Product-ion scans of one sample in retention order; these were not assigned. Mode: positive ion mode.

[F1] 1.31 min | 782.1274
above 20% of base peak | 144.081; 161.108; 622.026
5-20% | 145.085; 623.036

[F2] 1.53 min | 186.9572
above 20% of base peak | 144.045; 162.056
5-20% | 116.052
below 5% | 89.038; 91.057; 126.033

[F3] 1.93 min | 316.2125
above 20% of base peak | 159.065; 216.124; 217.127
5-20% | 99.047; 102.093; 115.041; 131.003; 169.079; 176.096; 177.091; 213.004; 316.208
below 5% | 105.031; 110.027; 123.084; 144.067; 194.995; 199.029; 231.019; 235.051

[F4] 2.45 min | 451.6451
above 20% of base peak | 204.089
5-20% | 97.030; 177.079; 205.090
below 5% | 130.052; 159.067; 168.068; 187.062; 196.059; 210.016; 214.074; 242.066

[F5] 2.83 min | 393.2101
above 20% of base peak | 393.210
5-20% | 101.057; 121.064; 123.080; 127.052; 129.101; 137.024; 139.112; 148.076; 157.101; 164.050; 219.068; 238.048; 240.056; 249.044; 263.071; 266.044; 269.077; 375.222; 391.190

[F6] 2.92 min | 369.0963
above 20% of base peak | 205.048; 252.160; 270.169; 277.156; 305.151; 323.163; 352.212; 367.178; 369.092
5-20% | 84.082; 140.073; 149.096; 191.028; 192.139; 199.074; 209.104; 215.072; 252.096; 255.103; 261.092; 278.152; 281.080

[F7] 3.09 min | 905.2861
above 20% of base peak | 903.269; 905.281
below 5% | 315.112; 375.095

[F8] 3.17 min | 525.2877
above 20% of base peak | 255.129; 281.131; 283.120; 299.117; 301.133; 317.129; 319.144; 507.266; 509.280; 525.282
5-20% | 237.117; 265.112; 265.142; 267.157; 279.122; 281.112; 285.126; 286.112; 318.134; 491.271; 508.266; 523.253

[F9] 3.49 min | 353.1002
above 20% of base peak | 225.091; 226.097; 353.100
5-20% | 107.050; 121.066; 131.051; 147.082; 173.061; 207.082; 249.090; 250.096; 317.112; 318.107; 323.061; 325.076; 326.081; 341.070; 342.075; 343.087; 344.091; 351.052; 351.228

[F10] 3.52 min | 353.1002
above 20% of base peak | 121.066; 207.082; 225.092; 226.097; 249.094; 326.081; 341.072; 343.084; 344.092; 353.100
5-20% | 107.049; 131.050; 133.065; 147.081; 227.101; 241.126; 250.095; 268.105; 301.076; 325.073; 334.161; 351.239

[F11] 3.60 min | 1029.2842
above 20% of base peak | 369.066; 387.076; 388.080; 699.176; 700.178
5-20% | 370.070; 701.181
below 5% | 343.087; 389.082; 702.183

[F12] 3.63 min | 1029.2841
above 20% of base peak | 369.067; 387.076; 699.177; 700.180
5-20% | 388.082; 389.074; 701.176
below 5% | 343.082; 353.104; 370.069; 702.174; 1027.384

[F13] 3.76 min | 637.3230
above 20% of base peak | 343.167; 344.174; 637.324
5-20% | 287.140; 305.151; 345.175; 469.258; 512.240; 634.339
below 5% | 288.145; 306.154; 325.161; 333.067; 346.174; 369.226; 468.250; 470.258; 513.247; 633.833; 634.837

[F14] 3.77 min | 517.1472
above 20% of base peak | 333.064; 517.149
5-20% | 283.107; 287.139; 325.122; 385.213; 473.153; 474.152; 498.307; 501.116; 501.286; 514.272; 514.772; 515.251
below 5% | 84.082; 203.099; 223.140; 235.104; 255.131; 273.091; 295.147; 515.314

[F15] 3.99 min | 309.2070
above 20% of base peak | 206.085; 263.082
5-20% | 79.056; 81.069; 105.071; 107.049; 119.086; 123.082; 123.117; 131.087; 135.082; 147.119; 156.081; 163.112; 180.086; 205.077; 207.095; 235.092; 236.166; 264.086; 281.094; 282.094

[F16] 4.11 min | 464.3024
above 20% of base peak | 464.301
5-20% | 111.056; 157.062; 244.119; 462.286
below 5% | 147.082; 161.061; 191.139; 245.130; 257.130; 286.128; 287.140; 289.118; 292.193; 293.198; 303.139; 304.140; 305.145; 364.252; 391.186; 448.274; 461.291

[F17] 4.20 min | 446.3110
above 20% of base peak | 136.063; 142.086; 160.099
5-20% | 105.073; 107.050; 119.035; 121.063; 123.037; 123.080; 143.092; 149.058; 161.102; 167.107; 182.116; 183.115; 271.103; 279.085; 312.214; 314.198; 332.209; 333.208
below 5% | 171.082

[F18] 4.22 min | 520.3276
above 20% of base peak | 520.328
below 5% | 135.081; 175.078; 181.083; 193.111; 220.137; 230.152; 233.136; 234.113; 235.131; 255.121; 311.142; 343.083; 380.234; 384.258; 390.160; 402.265; 420.279; 421.282; 517.289; 517.332; 518.317

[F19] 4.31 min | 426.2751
above 20% of base peak | 301.192; 426.272
5-20% | 118.086; 122.100; 123.046; 126.090; 135.082; 144.101; 149.099; 168.104; 188.128; 193.083; 226.147; 237.111; 272.151; 300.188; 302.195; 303.176; 312.216; 352.253; 410.293; 424.305

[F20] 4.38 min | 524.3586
above 20% of base peak | 480.334; 481.333; 522.344; 524.359
5-20% | 121.101; 130.086; 137.059; 145.105; 191.106; 197.083; 207.091; 209.080; 337.120; 343.151; 482.338; 521.323
below 5% | 122.066; 149.096; 151.072; 181.083; 243.178; 522.265

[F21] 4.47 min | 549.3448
above 20% of base peak | 299.176; 300.184; 549.344
5-20% | 301.188; 424.259; 425.267; 426.271; 547.272; 547.342
below 5% | 137.058; 147.119; 165.056; 183.117; 209.081; 223.096; 261.109; 271.141; 299.062; 302.192; 309.172; 427.270; 546.347

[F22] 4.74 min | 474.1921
above 20% of base peak | 144.082; 145.085; 251.108; 428.188
5-20% | 95.089; 105.070; 133.105; 135.083; 137.058; 137.095; 158.100; 173.131; 181.083; 187.152; 188.071; 193.111; 239.100; 265.118; 382.185; 383.183; 410.184; 429.187

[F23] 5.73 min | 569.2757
above 20% of base peak | 567.265; 569.274
5-20% | 97.062; 137.059; 177.093; 181.084; 251.130; 253.112; 293.176; 299.256; 381.190
below 5% | 113.065; 179.071; 183.119; 195.101; 197.085; 220.036; 237.105; 255.121; 267.113; 510.271; 567.367

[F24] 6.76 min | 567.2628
above 20% of base peak | 565.243; 567.261
5-20% | 523.265; 539.260
below 5% | 123.044; 137.059; 164.862; 167.073; 181.083; 193.090; 209.083; 253.139; 309.170; 335.176; 493.252; 494.231; 521.262; 524.268; 525.285; 538.219; 540.274; 549.251

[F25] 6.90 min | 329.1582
above 20% of base peak | 91.055; 240.269
below 5% | 77.005; 121.064; 123.045; 137.055; 187.110; 197.078; 255.121; 327.176; 327.226

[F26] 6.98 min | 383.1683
above 20% of base peak | 82.945; 93.067; 95.086; 111.080; 123.044; 123.083; 147.117; 177.092; 179.065; 209.077; 211.093; 237.111; 253.144; 255.119; 295.152; 323.148; 337.205; 343.220; 355.218; 363.179; 373.222; 381.182

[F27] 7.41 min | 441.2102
above 20% of base peak | 81.068; 123.044; 148.958; 177.089; 179.069; 181.085; 189.166; 193.121; 195.104; 197.077; 208.093; 209.079; 211.098; 235.135; 237.108; 239.085; 251.128; 255.124; 311.147; 313.164; 439.233; 439.290

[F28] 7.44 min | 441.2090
above 20% of base peak | 123.041; 147.118; 163.075; 179.074; 183.066; 193.082; 197.078; 209.081; 223.098; 235.133; 251.126; 267.119; 295.153; 311.152
5-20% | 137.056; 140.070; 153.058; 175.029; 191.069; 195.105; 211.092; 439.236

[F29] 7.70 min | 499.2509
above 20% of base peak | 121.060; 123.041; 137.058; 179.067; 181.085; 193.085; 195.097; 209.076; 221.114; 223.095; 237.109; 237.143; 253.096; 267.121; 295.150; 309.167; 311.191; 351.185; 367.175; 409.284; 497.276; 497.355

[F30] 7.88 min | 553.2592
above 20% of base peak | 553.258
5-20% | 95.088; 123.044; 137.062; 179.104; 181.081; 209.080; 209.119; 233.111; 237.109; 251.086; 251.125; 265.104; 269.132; 293.131; 295.153; 311.153; 419.184; 551.263; 551.373; 551.417
below 5% | 235.133

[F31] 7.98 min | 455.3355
above 20% of base peak | 123.041; 455.335
5-20% | 121.061; 137.060; 139.068; 164.082; 177.090; 179.103; 181.082; 183.061; 193.125; 195.105; 197.080; 209.077; 223.094; 235.131; 237.113; 255.121; 267.119; 267.158; 295.152; 325.159

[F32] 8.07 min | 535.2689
above 20% of base peak | 535.269
5-20% | 123.044; 137.058
below 5% | 123.118; 197.082; 235.137; 237.111; 251.129; 277.108; 291.155; 329.153; 351.177; 409.219; 463.301; 476.257; 477.263; 507.233; 533.310; 533.378

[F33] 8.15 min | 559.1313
above 20% of base peak | 559.132
5-20% | 237.111
below 5% | 119.087; 121.063; 123.043; 123.080; 137.058; 163.073; 175.150; 181.083; 193.082; 195.098; 197.079; 211.096; 238.114; 295.148; 299.070; 301.065; 311.147; 353.196; 369.182; 557.295

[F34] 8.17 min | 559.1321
above 20% of base peak | 559.132
5-20% | 123.042; 181.084; 237.112; 251.124
below 5% | 113.059; 121.104; 124.046; 125.020; 137.059; 179.064; 195.099; 197.075; 198.086; 209.082; 223.062; 235.127; 295.152; 309.171; 357.074; 367.214; 557.289

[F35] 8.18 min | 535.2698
above 20% of base peak | 535.271
5-20% | 223.062; 285.010; 299.065; 355.068; 435.258; 507.280; 508.277; 509.291
below 5% | 97.065; 123.043; 179.068; 205.082; 225.046; 437.266; 447.220; 449.236; 450.238; 463.278; 510.293; 533.264; 533.365

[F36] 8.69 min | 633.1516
above 20% of base peak | 633.149
5-20% | 123.043; 137.059; 193.083; 197.084; 237.112; 311.155; 329.160; 349.172; 385.183; 631.323
below 5% | 179.107; 181.086; 195.100; 196.072; 209.081; 211.094; 223.059; 271.120; 283.116; 313.161; 357.061

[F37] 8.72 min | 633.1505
above 20% of base peak | 633.151
5-20% | 137.058; 329.155
below 5% | 123.041; 181.086; 193.085; 195.101; 211.095; 223.094; 224.072; 237.111; 253.147; 285.011; 293.138; 295.152; 301.062; 324.158; 325.167; 327.134; 357.067; 369.192; 631.339

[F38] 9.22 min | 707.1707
above 20% of base peak | 707.169
5-20% | 123.044
below 5% | 137.061; 179.102; 181.084; 195.098; 197.080; 237.110; 255.119; 311.149; 327.142; 329.158; 355.071; 357.068; 359.032; 369.186; 381.188; 383.175; 399.185; 437.216; 705.378; 705.506

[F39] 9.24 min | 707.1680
above 20% of base peak | 707.171
5-20% | 123.043; 237.110; 295.152
below 5% | 137.061; 181.086; 191.069; 197.079; 209.077; 223.094; 255.124; 285.009; 309.169; 311.147; 323.150; 325.165; 357.073; 365.194; 379.172; 381.192; 385.184; 705.390

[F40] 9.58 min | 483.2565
above 20% of base peak | 123.043; 137.058; 179.068; 181.085; 193.084; 195.101; 209.079; 223.096; 235.133; 237.111; 251.127; 295.149; 481.269; 483.258
5-20% | 177.090; 221.114; 253.141; 277.139; 293.136; 293.169; 296.153; 351.181

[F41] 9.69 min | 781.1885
above 20% of base peak | 781.188
5-20% | 123.042; 137.058; 209.079; 237.109; 385.191
below 5% | 181.084; 195.098; 197.082; 211.093; 216.925; 221.116; 295.150; 341.161; 351.180; 355.071; 381.186; 421.221; 423.234; 425.211; 437.229; 439.226

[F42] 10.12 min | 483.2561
above 20% of base peak | 123.042; 137.058; 177.091; 179.069; 181.084; 193.084; 195.100; 197.079; 209.080; 209.115; 221.115; 223.095; 235.132; 237.110; 251.124; 295.153; 311.147; 351.176; 353.195; 481.272; 483.259
5-20% | 279.121

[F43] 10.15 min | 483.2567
above 20% of base peak | 123.043; 137.058; 177.089; 179.068; 181.085; 193.084; 195.099; 209.078; 223.095; 235.130; 237.111; 251.125; 255.124; 277.146; 293.136; 295.152; 353.190; 481.275; 483.257
5-20% | 121.063; 163.075; 309.166

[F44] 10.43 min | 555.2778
above 20% of base peak | 123.043; 137.059; 158.964; 179.069; 179.106; 181.084; 193.082; 195.101; 197.080; 209.079; 223.095; 235.132; 237.111; 251.126; 253.140; 255.123; 267.119; 269.137; 295.151; 309.168; 311.146; 553.294

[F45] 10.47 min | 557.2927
above 20% of base peak | 121.064; 123.042; 137.057; 179.071; 181.084; 193.085; 195.100; 197.079; 209.079; 223.094; 226.951; 235.133; 237.111; 239.126; 251.122; 253.105; 295.152; 309.167; 311.148; 313.163; 351.179; 555.283

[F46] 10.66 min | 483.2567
above 20% of base peak | 123.043; 137.057; 179.070; 181.085; 193.085; 195.100; 209.079; 223.097; 235.131; 237.111; 238.114; 251.126; 295.152; 311.146; 353.193; 483.259
5-20% | 197.080; 209.115; 267.122; 309.134; 481.240; 481.275

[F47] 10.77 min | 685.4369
above 20% of base peak | 685.436
5-20% | 123.043; 237.109
below 5% | 137.058; 158.966; 175.032; 193.084; 195.100; 209.081; 216.924; 226.954; 253.103; 265.105; 281.137; 295.153; 311.149; 323.147; 325.163; 329.160; 337.168; 369.194; 385.182

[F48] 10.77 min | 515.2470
above 20% of base peak | 123.043; 137.058; 179.068; 181.084; 193.083; 195.099; 197.080; 209.082; 237.110; 255.123; 267.120; 295.152; 309.166; 311.145; 325.164
5-20% | 139.075; 163.075; 183.065; 223.097; 251.128; 269.137; 513.270

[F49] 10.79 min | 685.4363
above 20% of base peak | 685.436
below 5% | 123.042; 137.058; 179.067; 181.084; 195.101; 209.079; 211.094; 216.923; 226.952; 237.112; 255.120; 267.120; 295.154; 309.169; 311.146; 323.150; 325.165; 329.158; 369.189; 381.187; 385.185

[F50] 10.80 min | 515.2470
above 20% of base peak | 123.042; 137.059; 177.089; 179.071; 181.085; 183.063; 193.084; 195.101; 197.080; 209.080; 211.098; 235.132; 237.110; 251.124; 255.121; 267.122; 269.139; 295.151; 311.147
5-20% | 121.062; 165.055; 325.164

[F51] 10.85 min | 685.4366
above 20% of base peak | 685.436
below 5% | 123.042; 137.057; 181.084; 193.083; 195.101; 197.079; 209.080; 216.924; 226.951; 237.110; 255.120; 267.120; 295.153; 309.170; 311.145; 323.147; 325.163; 329.156; 381.184; 385.186; 683.374

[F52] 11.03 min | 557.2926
above 20% of base peak | 90.978; 121.062; 123.043; 137.059; 158.964; 179.068; 181.085; 193.084; 195.099; 197.080; 216.922; 223.094; 226.953; 237.111; 251.125; 293.137; 295.151; 309.168; 311.148; 555.278; 555.313; 557.293

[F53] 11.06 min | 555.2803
above 20% of base peak | 123.042; 137.058; 158.966; 179.068; 181.084; 193.084; 195.101; 197.078; 209.079; 221.115; 226.953; 235.133; 237.110; 251.127; 267.122; 293.138; 295.154; 309.134; 311.147; 351.177; 553.300; 555.278

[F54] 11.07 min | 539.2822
above 20% of base peak | 237.110; 282.281; 283.282; 299.306
5-20% | 123.042; 163.075; 179.067; 181.085; 193.084; 195.100; 209.080; 223.096; 235.130; 251.127; 281.295; 293.136; 295.154; 351.178; 353.191; 537.263; 537.301; 539.281

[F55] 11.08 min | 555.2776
above 20% of base peak | 123.042; 137.059; 158.965; 179.069; 181.084; 193.085; 195.100; 209.080; 221.117; 223.096; 235.131; 237.111; 251.124; 253.144; 267.120; 277.141; 295.154; 309.130; 309.165; 311.148; 325.164; 553.292

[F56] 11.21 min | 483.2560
above 20% of base peak | 123.042; 137.058; 179.070; 181.084; 193.084; 195.100; 197.079; 209.077; 223.095; 235.130; 237.110; 251.126; 295.154; 353.195; 481.244; 483.260
5-20% | 139.074; 177.090; 183.061; 277.144; 293.136; 311.184

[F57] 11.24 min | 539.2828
above 20% of base peak | 123.042; 181.084; 195.100; 237.110; 282.281; 295.153; 299.306
5-20% | 163.073; 179.069; 193.083; 200.953; 223.092; 235.131; 251.126; 281.295; 283.285; 293.136; 351.179; 353.195; 537.264; 537.303; 539.276

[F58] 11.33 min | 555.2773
above 20% of base peak | 123.043; 137.059; 179.069; 181.085; 193.082; 195.101; 223.095; 235.132; 237.111; 251.126; 255.119; 267.123; 293.136; 295.151; 307.154; 311.147; 351.178; 553.289; 555.276
5-20% | 197.083; 209.079; 295.112

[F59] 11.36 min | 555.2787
above 20% of base peak | 121.063; 123.042; 137.058; 158.964; 163.073; 177.089; 179.068; 181.085; 193.086; 195.102; 197.077; 209.079; 235.128; 237.111; 251.127; 267.121; 295.153; 309.170; 311.148; 351.183; 367.206; 553.285

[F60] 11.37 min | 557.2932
above 20% of base peak | 123.043; 137.058; 177.089; 179.070; 181.084; 193.083; 195.101; 197.080; 209.080; 223.093; 235.132; 237.111; 251.125; 253.105; 255.120; 267.121; 295.153; 309.170; 311.149; 367.209; 555.290; 557.290

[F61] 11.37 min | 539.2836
above 20% of base peak | 123.043; 137.059; 177.089; 179.069; 181.086; 193.086; 195.101; 197.079; 200.956; 209.080; 221.116; 235.130; 237.112; 251.127; 282.279; 283.284; 295.151; 351.179; 353.197; 409.222; 537.263; 539.286

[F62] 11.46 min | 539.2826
above 20% of base peak | 123.042; 163.072; 177.090; 179.070; 181.085; 193.084; 195.099; 197.079; 209.079; 223.097; 235.131; 237.110; 251.126; 277.142; 282.279; 293.137; 295.152; 309.168; 351.178; 353.197; 537.264; 539.287

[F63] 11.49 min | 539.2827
above 20% of base peak | 123.043; 137.058; 163.073; 177.090; 179.069; 179.104; 181.084; 193.084; 195.100; 209.078; 223.096; 235.133; 237.110; 251.127; 282.281; 293.137; 295.153; 311.151; 351.177; 353.195; 537.263; 539.283

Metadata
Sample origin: Rhinoceros unicornis
MS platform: maXis
Study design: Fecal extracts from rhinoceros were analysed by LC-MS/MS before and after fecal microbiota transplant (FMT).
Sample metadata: material: feces; method: maXis C18 UHPLC positive; extract: methanol
Title: SD Zoo - Rhino FMT - Maxis
Accession: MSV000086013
